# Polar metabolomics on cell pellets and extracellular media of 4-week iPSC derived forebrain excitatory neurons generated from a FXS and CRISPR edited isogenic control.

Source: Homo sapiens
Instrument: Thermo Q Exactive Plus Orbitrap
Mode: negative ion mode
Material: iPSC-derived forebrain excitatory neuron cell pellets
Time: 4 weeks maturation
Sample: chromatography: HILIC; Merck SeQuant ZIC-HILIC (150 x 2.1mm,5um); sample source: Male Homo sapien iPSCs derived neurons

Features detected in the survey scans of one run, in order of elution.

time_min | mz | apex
12.43 | 364.027 | 2.1e5
12.45 | 342.044 | 1.0e6
12.45 | 159.527 | 3.8e5
12.45 | 419.988 | 1.7e5
12.45 | 663.116 | 3.5e5
12.47 | 216.051 | 5.2e5
12.47 | 284.042 | 3.2e5
12.47 | 440.022 | 2.6e5
12.49 | 187.062 | 1.3e6
12.49 | 149.046 | 1.2e6
12.49 | 172.062 | 1.2e6
12.49 | 146.035 | 1.1e6
12.49 | 161.046 | 1.1e6
12.49 | 160.051 | 1.1e6
12.49 | 119.024 | 1.1e6
12.49 | 137.035 | 1.1e6
12.49 | 173.046 | 1.1e6
12.49 | 125.035 | 1.1e6
12.49 | 202.073 | 1.1e6
12.49 | 116.024 | 1.0e6
12.49 | 198.078 | 9.1e5
12.49 | 111.019 | 9.1e5
12.49 | 177.077 | 9.0e5
12.49 | 164.046 | 9.0e5
12.49 | 144.056 | 8.8e5
12.49 | 150.030 | 8.6e5
12.49 | 94.003 | 8.4e5
12.49 | 152.046 | 8.4e5
12.49 | 97.039 | 8.2e5
12.49 | 146.071 | 8.1e5
12.49 | 216.089 | 8.0e5
12.49 | 138.066 | 8.0e5
12.49 | 173.083 | 7.8e5
12.49 | 166.061 | 7.8e5
12.49 | 190.073 | 7.7e5
12.49 | 123.019 | 7.5e5
12.49 | 184.062 | 7.5e5
12.49 | 117.019 | 7.2e5
12.49 | 214.073 | 7.2e5
12.49 | 158.046 | 6.9e5
12.49 | 201.078 | 6.9e5
12.49 | 138.030 | 6.8e5
12.49 | 174.067 | 6.5e5
12.49 | 135.055 | 6.4e5
12.49 | 205.073 | 6.4e5
12.49 | 178.062 | 6.2e5
12.49 | 135.030 | 6.2e5
12.49 | 139.050 | 6.2e5
12.49 | 191.057 | 6.1e5
12.49 | 120.019 | 6.0e5
12.49 | 113.034 | 5.9e5
12.49 | 210.078 | 5.8e5
12.49 | 228.089 | 5.7e5
12.49 | 108.056 | 5.7e5
12.49 | 147.030 | 5.7e5
12.49 | 188.057 | 5.7e5
12.49 | 151.050 | 5.5e5
12.49 | 96.008 | 5.5e5
12.49 | 193.072 | 5.5e5
12.49 | 140.046 | 5.4e5
12.49 | 196.062 | 5.2e5
12.49 | 176.046 | 5.2e5
12.49 | 204.089 | 5.2e5
12.49 | 134.071 | 5.2e5
12.49 | 225.089 | 5.0e5
12.49 | 160.062 | 4.9e5
12.49 | 159.030 | 4.9e5
12.49 | 118.004 | 4.9e5
12.49 | 183.067 | 4.8e5
12.49 | 200.057 | 4.7e5
12.49 | 114.019 | 4.5e5
12.49 | 135.019 | 4.5e5
12.49 | 203.093 | 4.4e5
12.49 | 213.089 | 4.4e5
12.49 | 203.057 | 4.4e5
12.49 | 200.094 | 4.3e5
12.49 | 161.082 | 4.3e5
12.49 | 185.083 | 4.3e5
12.49 | 174.078 | 4.3e5
12.49 | 165.077 | 4.2e5
12.49 | 158.035 | 4.2e5
12.49 | 96.055 | 4.1e5
12.49 | 199.062 | 4.1e5
12.49 | 89.013 | 4.0e5
12.49 | 155.035 | 4.0e5
12.49 | 162.078 | 4.0e5
12.49 | 217.073 | 3.9e5
12.49 | 164.082 | 3.9e5
12.49 | 156.056 | 3.9e5
12.49 | 191.093 | 3.9e5
12.49 | 230.105 | 3.8e5
12.49 | 127.050 | 3.8e5
12.49 | 177.041 | 3.8e5
12.49 | 212.094 | 3.8e5
12.49 | 211.073 | 3.8e5
12.49 | 169.051 | 3.8e5
12.49 | 135.067 | 3.8e5
12.49 | 119.060 | 3.8e5
12.49 | 162.030 | 3.7e5
12.49 | 149.035 | 3.7e5
12.49 | 176.057 | 3.7e5
12.49 | 151.062 | 3.7e5
12.49 | 255.100 | 3.7e5
12.49 | 241.084 | 3.6e5
12.49 | 226.073 | 3.6e5
12.49 | 98.035 | 3.5e5
12.49 | 137.046 | 3.5e5
12.49 | 158.072 | 3.5e5
12.49 | 232.084 | 3.5e5
12.49 | 104.024 | 3.4e5
12.49 | 190.062 | 3.4e5
12.49 | 142.040 | 3.4e5
12.49 | 229.084 | 3.3e5
12.49 | 185.046 | 3.3e5
12.49 | 218.068 | 3.3e5
12.49 | 180.077 | 3.2e5
12.49 | 115.014 | 3.2e5
12.49 | 213.078 | 3.1e5
12.49 | 176.082 | 3.1e5
12.49 | 172.051 | 3.1e5
12.49 | 219.088 | 3.1e5
12.49 | 242.105 | 3.0e5
12.49 | 243.100 | 3.0e5
12.49 | 143.035 | 3.0e5
12.49 | 153.030 | 2.9e5
12.49 | 199.073 | 2.9e5
12.49 | 165.041 | 2.8e5
12.49 | 115.029 | 2.8e5
12.49 | 144.019 | 2.8e5
12.49 | 100.003 | 2.7e5
12.49 | 170.046 | 2.7e5
12.49 | 230.068 | 2.7e5
12.49 | 123.030 | 2.7e5
12.49 | 182.056 | 2.7e5
12.49 | 237.089 | 2.7e5
12.49 | 188.093 | 2.7e5
12.49 | 212.057 | 2.6e5
12.49 | 168.041 | 2.6e5
12.49 | 182.047 | 2.5e5
12.49 | 141.030 | 2.5e5
12.49 | 215.094 | 2.5e5
12.49 | 207.088 | 2.5e5
12.49 | 223.074 | 2.4e5
12.49 | 244.084 | 2.4e5
12.49 | 124.014 | 2.4e5
12.49 | 239.105 | 2.4e5
12.49 | 117.045 | 2.4e5
12.49 | 189.041 | 2.3e5
12.49 | 94.040 | 2.3e5
12.49 | 126.030 | 2.3e5
12.49 | 218.104 | 2.2e5
12.49 | 155.045 | 2.2e5
12.49 | 197.083 | 2.2e5
12.49 | 220.084 | 2.2e5
12.49 | 119.035 | 2.2e5
12.49 | 146.045 | 2.2e5
12.49 | 167.045 | 2.2e5
12.49 | 224.094 | 2.2e5
12.49 | 97.003 | 2.2e5
12.49 | 79.029 | 2.1e5
12.49 | 180.041 | 2.1e5
12.49 | 246.100 | 2.1e5
12.49 | 257.116 | 2.0e5
12.49 | 192.077 | 2.0e5
12.49 | 269.116 | 2.0e5
12.49 | 217.084 | 2.0e5
12.49 | 201.089 | 2.0e5
12.49 | 178.073 | 2.0e5
12.49 | 253.085 | 2.0e5
12.49 | 126.019 | 2.0e5
12.49 | 215.057 | 1.9e5
12.49 | 267.100 | 1.9e5
12.49 | 234.099 | 1.9e5
12.49 | 187.073 | 1.9e5
12.49 | 207.052 | 1.9e5
12.49 | 251.105 | 1.9e5
12.49 | 206.068 | 1.9e5
12.49 | 167.057 | 1.9e5
12.49 | 221.068 | 1.9e5
12.49 | 186.067 | 1.8e5
12.49 | 215.068 | 1.8e5
12.49 | 259.095 | 1.8e5
12.49 | 252.101 | 1.8e5
12.49 | 242.068 | 1.8e5
12.49 | 258.100 | 1.8e5
12.49 | 127.014 | 1.7e5
12.49 | 227.105 | 1.7e5
12.61 | 121.028 | 5.2e5
12.61 | 265.057 | 1.7e5
12.64 | 95.979 | 2.5e5
12.64 | 216.928 | 2.0e5
12.66 | 96.976 | 1.8e5
12.69 | 241.084 | 2.7e5
12.69 | 243.100 | 2.2e5
12.69 | 226.073 | 2.0e5
12.69 | 229.084 | 1.8e5
12.76 | 78.958 | 7.1e5
12.78 | 108.019 | 1.0e6
12.78 | 194.905 | 7.5e5
12.78 | 152.046 | 5.9e5
12.78 | 94.003 | 5.2e5
12.78 | 138.030 | 4.4e5
12.78 | 228.089 | 4.4e5
12.78 | 178.062 | 4.1e5
12.78 | 117.020 | 3.9e5
12.78 | 147.030 | 3.8e5
12.78 | 135.030 | 3.6e5
12.78 | 159.030 | 3.2e5
12.78 | 203.057 | 3.1e5
12.78 | 225.089 | 2.9e5
12.78 | 135.019 | 2.7e5
12.78 | 243.100 | 2.7e5
12.78 | 230.105 | 2.7e5
12.78 | 177.041 | 2.7e5
12.78 | 155.036 | 2.7e5
12.78 | 118.004 | 2.5e5
12.78 | 211.073 | 2.5e5
12.78 | 226.073 | 2.4e5
12.78 | 190.062 | 2.4e5
12.78 | 229.084 | 2.3e5
12.78 | 218.068 | 2.3e5
12.78 | 189.041 | 2.3e5
12.78 | 255.100 | 2.3e5
12.78 | 185.046 | 2.3e5
12.78 | 215.094 | 2.2e5
12.78 | 176.057 | 2.2e5
12.78 | 230.068 | 2.1e5
12.78 | 182.047 | 2.0e5
12.78 | 153.030 | 1.9e5
12.78 | 212.058 | 1.9e5
12.78 | 115.029 | 1.8e5
12.78 | 219.089 | 1.8e5
12.78 | 220.084 | 1.8e5
12.78 | 244.084 | 1.7e5
12.81 | 137.046 | 2.3e5
12.81 | 76.003 | 2.2e5
12.93 | 74.023 | 8.8e5
12.93 | 167.057 | 2.9e5
12.93 | 189.041 | 2.8e5
12.93 | 148.062 | 2.6e5
12.93 | 126.055 | 2.3e5
12.93 | 220.084 | 2.0e5
12.98 | 195.086 | 3.9e5
12.98 | 293.064 | 2.7e5
12.98 | 169.097 | 1.9e5
13.00 | 179.124 | 3.7e5
13.02 | 133.040 | 1.1e6
13.02 | 154.061 | 1.0e6
13.02 | 178.062 | 6.5e5
13.02 | 114.019 | 6.3e5
13.02 | 117.020 | 6.0e5
13.02 | 176.046 | 5.7e5
13.02 | 232.084 | 4.0e5
13.02 | 226.073 | 3.8e5
13.02 | 165.077 | 3.8e5
13.02 | 229.084 | 3.7e5
13.02 | 237.089 | 3.6e5
13.02 | 189.041 | 3.5e5
13.02 | 211.073 | 3.4e5
13.02 | 115.029 | 3.3e5
13.02 | 244.084 | 3.2e5
13.02 | 215.093 | 3.2e5
13.02 | 182.056 | 3.0e5
13.02 | 230.068 | 3.0e5
13.02 | 94.040 | 2.9e5
13.02 | 199.073 | 2.8e5
13.02 | 132.039 | 2.8e5
13.02 | 220.084 | 2.8e5
13.02 | 246.100 | 2.8e5
13.02 | 123.030 | 2.7e5
13.02 | 269.116 | 2.7e5
13.02 | 149.054 | 2.7e5
13.02 | 271.095 | 2.4e5
13.02 | 227.105 | 2.3e5
13.02 | 187.073 | 2.2e5
13.02 | 242.069 | 2.2e5
13.02 | 227.069 | 2.2e5
13.02 | 139.014 | 2.0e5
13.02 | 259.095 | 1.9e5
13.02 | 282.111 | 1.9e5
13.02 | 192.041 | 1.8e5
13.02 | 217.084 | 1.7e5
13.05 | 94.003 | 1.1e6
13.05 | 131.082 | 8.9e5
13.07 | 220.101 | 7.5e5
13.07 | 154.946 | 5.3e5
13.07 | 174.107 | 3.1e5
13.08 | 232.925 | 1.9e5
13.09 | 293.176 | 5.4e5
13.09 | 237.124 | 3.5e5
13.12 | 76.987 | 7.1e5
13.12 | 104.024 | 5.1e5
13.12 | 229.084 | 3.4e5
13.12 | 242.105 | 3.4e5
13.14 | 202.073 | 1.3e6
13.14 | 161.046 | 1.3e6
13.14 | 173.046 | 1.3e6
13.14 | 177.077 | 1.2e6
13.14 | 133.040 | 1.2e6
13.14 | 144.056 | 1.1e6
13.14 | 97.039 | 1.1e6
13.14 | 116.024 | 1.1e6
13.14 | 198.078 | 9.8e5
13.14 | 216.089 | 9.7e5
13.14 | 146.071 | 9.2e5
13.14 | 111.019 | 9.1e5
13.14 | 201.078 | 9.1e5
13.14 | 190.073 | 8.8e5
13.14 | 138.066 | 8.6e5
13.14 | 123.019 | 8.6e5
13.14 | 173.083 | 8.5e5
13.14 | 152.046 | 8.4e5
13.14 | 111.055 | 8.3e5
13.14 | 184.062 | 8.2e5
13.14 | 150.030 | 8.1e5
13.14 | 135.055 | 7.9e5
13.14 | 117.020 | 7.8e5
13.14 | 158.046 | 7.7e5
13.14 | 120.019 | 7.7e5
13.14 | 166.061 | 7.5e5
13.14 | 228.089 | 7.3e5
13.14 | 94.029 | 7.2e5
13.14 | 188.057 | 7.2e5
13.14 | 108.056 | 6.9e5
13.14 | 210.078 | 6.8e5
13.14 | 138.030 | 6.6e5
13.14 | 185.083 | 6.4e5
13.14 | 110.024 | 6.3e5
13.14 | 151.050 | 6.3e5
13.14 | 179.057 | 6.1e5
13.14 | 159.030 | 6.0e5
13.14 | 135.030 | 5.8e5
13.14 | 158.035 | 5.8e5
13.14 | 213.089 | 5.8e5
13.14 | 119.060 | 5.6e5
13.14 | 140.046 | 5.5e5
13.14 | 196.062 | 5.5e5
13.14 | 203.093 | 5.5e5
13.14 | 199.062 | 5.5e5
13.14 | 96.055 | 5.4e5
13.14 | 203.057 | 5.4e5
13.14 | 142.040 | 5.2e5
13.14 | 225.089 | 5.2e5
13.14 | 200.094 | 5.1e5
13.14 | 161.082 | 5.1e5
13.14 | 212.094 | 4.9e5
13.14 | 190.062 | 4.9e5
13.14 | 191.093 | 4.8e5
13.14 | 177.041 | 4.7e5
13.14 | 241.084 | 4.6e5
13.14 | 135.067 | 4.6e5
13.14 | 165.077 | 4.6e5
13.14 | 255.100 | 4.5e5
13.14 | 155.036 | 4.5e5
13.14 | 226.073 | 4.5e5
13.14 | 162.078 | 4.4e5
13.14 | 160.062 | 4.4e5
13.14 | 185.046 | 4.3e5
13.14 | 243.100 | 4.2e5
13.14 | 169.051 | 4.1e5
13.14 | 217.073 | 4.1e5
13.14 | 218.068 | 4.1e5
13.14 | 232.084 | 4.1e5
13.14 | 127.050 | 4.1e5
13.14 | 230.105 | 4.1e5
13.14 | 176.082 | 4.0e5
13.14 | 143.036 | 4.0e5
13.14 | 137.046 | 3.9e5
13.14 | 176.057 | 3.7e5
13.14 | 164.082 | 3.7e5
13.14 | 151.062 | 3.7e5
13.14 | 244.084 | 3.6e5
13.14 | 117.045 | 3.6e5
13.14 | 98.035 | 3.5e5
13.14 | 237.089 | 3.4e5
13.14 | 219.088 | 3.4e5
13.14 | 180.077 | 3.4e5
13.14 | 240.089 | 3.4e5
13.14 | 79.029 | 3.3e5
13.14 | 144.019 | 3.2e5
13.14 | 170.046 | 3.1e5
13.14 | 115.014 | 3.1e5
13.14 | 165.041 | 3.1e5
13.14 | 188.094 | 3.1e5
13.14 | 220.084 | 3.1e5
13.14 | 146.046 | 2.9e5
13.14 | 239.105 | 2.9e5
13.14 | 267.100 | 2.9e5
13.14 | 153.030 | 2.8e5
13.14 | 230.068 | 2.8e5
13.14 | 119.035 | 2.8e5
13.14 | 141.066 | 2.8e5
13.14 | 253.085 | 2.6e5
13.14 | 251.105 | 2.6e5
13.14 | 174.041 | 2.6e5
13.14 | 192.077 | 2.6e5
13.14 | 100.003 | 2.6e5
13.14 | 218.105 | 2.5e5
13.14 | 155.045 | 2.5e5
13.14 | 258.100 | 2.5e5
